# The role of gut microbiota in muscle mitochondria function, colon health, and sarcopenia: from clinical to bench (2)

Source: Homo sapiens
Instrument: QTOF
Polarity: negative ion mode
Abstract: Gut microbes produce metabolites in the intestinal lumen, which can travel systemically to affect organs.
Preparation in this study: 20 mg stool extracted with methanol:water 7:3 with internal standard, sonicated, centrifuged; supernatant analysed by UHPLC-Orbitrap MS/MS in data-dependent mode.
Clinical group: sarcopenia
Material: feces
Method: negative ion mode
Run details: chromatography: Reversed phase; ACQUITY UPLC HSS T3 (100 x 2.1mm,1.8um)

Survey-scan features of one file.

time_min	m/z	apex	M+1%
4.33	247.074	3.9e2	-
4.34	243.124	1.1e3	-
4.34	164.066	1.1e3	-
4.34	220.098	8.3e2	-
4.34	514.891	2.5e2	-
4.35	246.075	7.5e2	-
4.36	265.050	5.5e2	-
4.37	197.903	5.2e2	-
4.37	331.119	4.2e2	-
4.37	168.888	4.1e2	-
4.37	173.118	3.2e2	-
4.37	255.121	3.2e2	-
4.37	981.015	3.0e2	-
4.37	241.107	2.4e2	-
4.38	335.161	1.6e3	-
4.38	303.135	1.5e3	-
4.38	259.145	1.2e3	-
4.38	371.136	5.5e2	-
4.38	113.989	3.5e2	-
4.39	145.087	6.1e2	-
4.40	447.204	4.9e2	-
4.40	241.050	3.8e2	-
4.40	285.170	3.1e2	-
4.40	97.960	2.6e2	-
4.41	150.002	1.7e3	-
4.41	291.126	1.4e3	-
4.41	441.828	1.2e3	-
4.41	859.503	1.1e3	47
4.41	677.280	7.4e2	-
4.41	341.985	4.4e2	-
4.41	319.978	4.2e2	-
4.41	241.074	4.2e2	-
4.41	443.825	4.0e2	-
4.41	439.831	1.2e3	-
4.41	835.458	9.4e2	-
4.41	862.477	7.9e2	-
4.41	248.979	7.8e2	-
4.41	349.935	6.8e2	-
4.41	323.974	6.4e2	-
4.41	232.984	6.1e2	-
4.41	273.170	6.0e2	-
4.41	345.154	4.9e2	-
4.41	209.080	4.4e2	-
4.41	195.770	4.1e2	-
4.41	393.893	3.4e2	-
4.41	277.970	3.0e2	-
4.41	254.948	2.6e2	-
4.42	125.097	1.2e3	-
4.42	311.962	9.0e2	-
4.42	343.212	7.2e2	-
4.42	347.938	6.5e2	-
4.42	313.959	5.5e2	-
4.42	292.961	2.8e2	-
4.43	267.030	4.1e2	-
4.43	315.086	3.7e2	-
4.45	256.822	4.6e2	-
4.45	199.097	3.1e2	-
4.45	194.956	2.8e2	-
4.45	115.041	2.6e2	-
4.46	345.097	5.4e2	-
4.46	465.179	4.2e2	-
4.46	253.828	3.0e2	-
4.46	430.207	1.6e3	29
4.46	403.188	1.6e3	22
4.46	385.167	9.2e2	-
4.47	262.070	7.6e2	-
4.48	146.058	5.7e2	-
4.48	444.186	4.9e2	-
4.48	227.129	4.8e2	-
4.48	201.889	4.4e2	-
4.48	285.964	4.0e2	-
4.49	329.102	9.2e2	-
4.49	229.108	8.8e2	-
4.49	220.115	8.6e2	-
4.49	311.056	5.5e2	-
4.49	373.186	3.4e2	-
4.49	185.118	3.1e2	-
4.50	392.098	5.0e2	-
4.50	514.892	2.8e2	-
4.51	349.176	7.6e2	-
4.51	233.139	4.6e2	-
4.51	170.884	4.4e2	-
4.51	412.172	2.7e2	-
4.51	203.885	2.5e2	-
4.51	144.045	8.0e2	-
4.51	1036.992	3.4e2	-
4.52	209.949	1.3e3	-
4.52	385.163	4.8e2	-
4.52	255.150	4.7e2	-
4.52	194.956	4.0e2	-
4.52	173.013	2.8e2	-
4.53	519.218	1.3e3	33
4.53	381.101	1.2e3	-
4.53	379.139	1.0e3	-
4.53	288.014	9.6e2	-
4.53	405.867	5.8e2	-
4.53	446.193	2.7e2	-
4.54	647.309	1.3e3	33
4.54	403.869	7.1e2	-
4.54	363.942	3.1e2	-
4.55	387.107	5.2e2	-
4.55	306.025	4.8e2	-
4.55	201.113	3.1e2	-
4.55	187.861	2.4e2	-
4.56	283.967	5.9e2	-
4.56	285.999	4.3e2	-
4.56	235.101	3.8e2	-
4.56	269.175	3.7e2	-
4.56	184.880	2.8e2	-
4.56	264.088	6.5e2	-
4.56	198.907	4.3e2	-
4.56	549.305	3.4e2	-
4.57	389.123	5.8e2	-
4.57	416.193	4.3e2	-
4.57	347.242	3.7e2	-
4.58	225.927	9.3e2	-
4.58	201.834	8.6e2	-
4.58	621.329	5.0e2	-
4.58	119.947	3.6e2	-
4.60	255.114	1.6e3	-
4.60	268.989	4.6e2	-
4.60	195.000	4.0e2	-
4.60	258.819	3.9e2	-
4.60	345.227	2.9e2	-
4.60	372.039	7.7e2	-
4.60	229.144	6.3e2	-
4.60	293.138	6.1e2	-
4.60	299.880	6.0e2	-
4.60	279.917	6.0e2	-
4.60	352.175	4.9e2	-
4.60	355.896	4.8e2	-
4.60	330.980	3.8e2	-
4.60	345.019	3.7e2	-
4.61	220.023	1.8e3	-
4.61	297.883	1.7e3	-
4.61	193.004	1.1e3	-
4.61	369.065	9.9e2	-
4.61	254.994	9.5e2	-
4.61	353.127	9.3e2	-
4.61	296.008	8.4e2	-
4.61	277.920	8.4e2	-
4.61	347.160	8.2e2	-
4.61	445.096	7.7e2	-
4.61	298.983	5.9e2	-
4.61	415.117	5.2e2	-
4.61	271.964	3.8e2	-
4.61	319.928	3.3e2	-
4.61	253.827	3.2e2	-
4.62	380.146	1.6e3	-
4.62	355.141	7.4e2	-
4.62	382.161	5.5e2	-
4.62	455.218	5.5e2	-
4.62	305.150	4.8e2	-
4.62	983.990	3.4e2	-
4.63	217.048	1.5e3	-
4.63	365.196	1.3e3	-
4.63	293.034	9.5e2	-
4.63	271.154	3.1e2	-
4.64	428.191	1.1e3	41
4.64	401.172	6.0e2	-
4.64	320.150	5.5e2	-
4.64	267.121	3.5e2	-
4.64	361.222	3.4e2	-
4.64	537.341	3.1e2	-
4.64	357.894	2.7e2	-
4.65	261.814	2.8e2	-
4.65	359.170	1.6e3	-
4.65	453.118	7.9e2	-
4.65	201.113	3.6e2	-
4.66	519.179	8.5e2	-
4.66	331.130	8.3e2	-
4.66	451.103	3.6e2	-
4.66	170.884	3.3e2	-
4.66	173.013	2.9e2	-
4.67	259.816	1.6e3	-
4.67	267.160	1.2e3	-
4.67	213.113	4.6e2	-
4.67	241.107	4.2e2	-
4.68	375.202	7.1e2	-
4.68	223.841	7.0e2	-
4.68	220.846	5.1e2	-
4.68	194.956	2.9e2	-
4.68	122.894	2.7e2	-
4.69	389.123	8.7e2	-
4.69	203.832	5.8e2	-
4.69	305.150	3.3e2	-
4.69	201.888	2.9e2	-
4.70	257.166	1.3e3	-
4.70	315.135	6.9e2	-
4.70	297.097	6.4e2	-
4.70	287.149	5.5e2	-
4.70	243.898	4.7e2	-
4.71	382.160	5.9e2	-
4.72	283.118	1.5e3	21
4.72	754.291	1.3e3	39
4.72	710.253	4.4e2	-
4.72	357.190	3.7e2	-
4.72	134.894	3.6e2	-
4.72	239.129	3.4e2	-
4.72	981.016	3.3e2	-
4.73	674.278	1.5e3	-
4.73	690.244	9.1e2	-
4.73	647.260	7.8e2	44
4.73	319.129	7.4e2	-
4.73	289.158	4.5e2	-
4.73	514.891	3.8e2	-
4.74	623.306	1.3e3	34
4.74	605.296	7.3e2	-
4.74	117.020	4.9e2	-
4.74	415.116	3.8e2	-
4.74	189.956	3.7e2	-
4.74	367.988	3.5e2	-
4.74	604.322	2.8e2	-
4.75	907.457	1.3e3	49
4.75	353.127	6.7e2	-
4.75	333.144	5.9e2	-
4.75	732.206	3.8e2	-
4.75	271.155	3.2e2	-
4.75	686.303	3.0e2	-
4.75	363.145	2.6e2	-
4.75	611.283	9.6e2	33
4.75	709.250	8.6e2	-
4.75	675.280	5.3e2	-
4.75	689.227	3.6e2	-
4.75	725.217	3.1e2	-
4.76	155.107	1.5e3	-
4.76	334.141	4.0e2	-
4.77	572.379	1.5e3	35
4.77	545.360	8.1e2	-
4.77	569.405	5.2e2	-
4.78	509.382	5.8e2	-
4.79	587.286	4.6e2	-
4.79	201.025	3.6e2	-
4.79	201.113	3.0e2	-
4.80	311.056	4.3e2	-
4.80	416.149	3.6e2	-
4.80	113.097	7.2e2	-
4.81	319.129	7.3e2	-
4.81	319.165	5.4e2	-
4.81	203.832	5.3e2	-
4.81	189.957	3.4e2	-
4.81	179.841	3.3e2	-
4.82	255.115	9.2e2	-
4.82	450.251	4.3e2	-
4.82	536.202	3.9e2	-
4.82	349.128	3.4e2	-
4.83	619.312	1.8e3	34
4.83	453.117	1.5e3	29
4.83	601.303	1.1e3	38
4.83	345.227	5.7e2	-
4.83	371.169	4.3e2	-
4.84	317.196	5.9e2	-
4.84	514.097	4.2e2	-
4.85	492.256	1.1e3	-
4.85	532.144	1.0e3	-
4.85	465.237	8.9e2	-
4.85	534.141	6.2e2	-
4.85	451.102	4.2e2	-
4.85	445.189	1.5e3	25
4.85	387.183	1.2e3	-
4.85	489.281	8.6e2	-
4.85	363.144	8.0e2	-
4.85	572.115	7.0e2	-
4.85	697.263	7.0e2	-
4.85	527.228	6.5e2	-
4.85	503.268	6.1e2	-
4.85	505.249	6.0e2	-
4.85	467.234	4.5e2	-
4.85	550.185	3.9e2	-
4.85	343.083	3.4e2	-
4.86	724.281	1.0e3	34
4.86	363.191	4.9e2	-
4.86	659.270	4.5e2	-
4.86	645.293	4.3e2	-
4.86	357.189	3.3e2	-
4.87	258.819	3.4e2	-
4.88	377.124	8.7e2	-
4.88	355.175	4.3e2	-
4.88	224.827	4.3e2	-
4.88	587.324	4.0e2	-
4.88	177.845	3.3e2	-
4.89	357.155	1.0e3	-
4.89	317.113	8.7e2	-
4.89	220.846	5.0e2	-
4.89	229.083	4.7e2	-
4.89	125.874	3.3e2	-
4.89	217.850	3.2e2	-
4.90	413.164	4.0e2	-
4.90	459.168	3.9e2	-
4.90	522.305	7.2e2	-
4.90	537.340	4.9e2	-
4.91	657.328	4.3e2	-
4.92	383.148	6.4e2	-
4.92	287.096	4.9e2	-
4.92	459.989	3.8e2	-
4.92	165.056	3.1e2	-
4.93	271.134	1.3e3	-
4.93	323.126	1.2e3	-
4.93	603.298	1.2e3	40
4.93	253.123	1.2e3	-
4.93	891.451	1.0e3	56
4.93	287.177	8.3e2	-
4.93	331.122	6.5e2	-
4.93	359.102	6.3e2	-
4.93	421.092	5.6e2	-
4.93	444.050	5.3e2	-
4.93	450.051	5.1e2	-
4.93	430.004	5.1e2	-
4.93	692.181	5.0e2	-
4.93	113.989	4.0e2	-
4.93	432.240	3.4e2	-
4.94	255.150	1.3e3	-
4.94	409.124	9.8e2	-
4.94	331.168	8.1e2	-
4.94	399.168	6.8e2	-
4.95	544.337	4.5e2	-
4.95	187.134	2.8e2	-
4.96	413.891	6.3e2	-
4.97	138.020	1.1e3	-
4.97	415.888	7.5e2	-
4.97	117.929	3.5e2	-
4.97	583.293	3.4e2	-
4.97	373.186	3.2e2	-
4.97	981.015	3.1e2	-
4.97	587.322	3.1e2	-
4.97	215.129	3.0e2	-
4.98	139.112	4.4e2	-
4.98	170.885	3.2e2	-
4.99	508.327	5.7e2	-
4.99	363.945	3.9e2	-
4.99	223.096	3.3e2	-
5.00	413.200	1.5e3	26
5.00	599.288	3.6e2	-
5.00	164.836	1.5e3	-
5.00	343.085	6.6e2	-
5.00	359.207	5.6e2	-
5.00	565.321	3.1e2	-
5.01	415.905	4.0e2	-
5.01	417.902	4.0e2	-
5.01	238.077	2.7e2	-
5.02	226.027	1.4e3	-
5.02	272.020	1.0e3	-
5.02	391.869	6.0e2	-
5.02	158.847	5.0e2	-
5.03	443.174	1.5e3	33
5.03	183.103	6.6e2	-
5.03	501.213	4.2e2	-
5.03	465.237	3.7e2	-
5.03	492.257	3.6e2	-
5.03	534.140	3.2e2	-
5.04	470.275	9.9e2	-
5.04	570.117	6.2e2	-
5.04	568.121	6.1e2	-
5.04	489.281	4.5e2	-
5.04	166.865	4.3e2	-
5.04	343.212	3.1e2	-
5.05	432.241	6.9e2	-
5.05	409.189	5.8e2	-
5.05	357.190	4.3e2	-
5.05	198.808	2.6e2	-
5.05	217.850	4.7e2	-
5.05	467.300	3.9e2	-
5.06	481.207	6.4e2	-
5.06	245.139	3.8e2	-
5.07	383.153	5.8e2	-
5.07	194.955	3.1e2	-
5.07	187.133	2.6e2	-
5.08	146.966	1.3e3	-
5.08	371.170	9.0e2	-
5.09	301.201	4.1e2	-
5.09	661.285	3.9e2	-
5.10	273.170	5.3e2	-
5.10	125.874	4.3e2	-
5.10	565.321	3.8e2	-
5.10	271.154	3.7e2	-
5.10	189.956	2.6e2	-
5.11	585.309	5.6e2	-
5.11	253.827	3.5e2	-
5.12	243.899	6.0e2	-
5.12	224.827	5.2e2	-
5.12	247.155	3.1e2	-
5.12	103.920	2.7e2	-
5.13	201.834	8.3e2	-
5.13	268.954	3.4e2	-
5.14	427.269	6.2e2	-
5.14	256.821	4.1e2	-
5.14	403.226	3.6e2	-
5.14	170.884	3.6e2	-
5.14	197.903	5.2e2	-
5.15	304.077	9.4e2	-
5.15	390.057	5.7e2	-
5.15	299.979	3.2e2	-
5.15	201.888	3.1e2	-
5.16	572.378	9.7e2	-
5.16	545.360	8.4e2	-
5.16	509.383	8.4e2	-
5.16	447.204	7.7e2	-
5.16	297.983	4.2e2	-
5.16	408.283	3.5e2	-
5.16	119.948	3.0e2	-
